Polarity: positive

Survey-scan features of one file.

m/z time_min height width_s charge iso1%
452.410 14.73 1.0e2 17 - -
379.308 14.73 4.2e1 7 - -
616.468 14.73 3.8e1 5 - -
550.536 14.74 3.7e1 7 - -
526.432 14.75 1.0e2 21 - -
464.414 14.75 8.3e1 6 - -
421.353 14.75 4.3e1 7 - -
469.324 14.75 3.7e1 7 - -
484.389 14.76 9.5e1 9 - -
182.962 14.76 9.3e1 12 - -
410.352 14.76 7.7e1 20 - -
584.471 14.76 5.4e1 5 - -
479.427 14.76 4.3e1 5 - -
467.434 14.76 3.8e1 6 - -
142.992 14.76 3.8e1 15 - -
366.322 14.76 6.0e1 2 - -
552.538 14.76 4.5e1 10 - -
491.441 14.76 3.9e1 7 - -
560.503 14.76 3.8e1 6 - -
144.983 14.76 3.7e1 12 - -
576.547 14.76 3.7e1 15 - -
614.494 14.77 9.5e1 4 - -
604.574 14.77 3.6e1 6 - -
490.436 14.78 6.4e1 11 - -
465.401 14.79 5.5e1 5 - -
507.462 14.79 3.5e1 9 - -
548.514 14.80 5.5e1 9 - -
532.480 14.80 4.7e1 13 - -
790.589 14.80 4.6e1 19 - -
530.468 14.80 4.5e1 7 - -
516.442 14.80 4.2e1 5 - -
462.408 14.80 3.5e1 6 - -
615.483 14.81 5.2e1 5 - -
566.571 14.81 5.1e1 8 - -
538.521 14.81 5.0e1 11 - -
485.390 14.81 4.5e1 5 - -
527.430 14.81 3.9e1 7 - -
580.564 14.81 3.8e1 5 - -
702.536 14.82 6.9e1 13 - -
476.419 14.82 6.4e1 10 - -
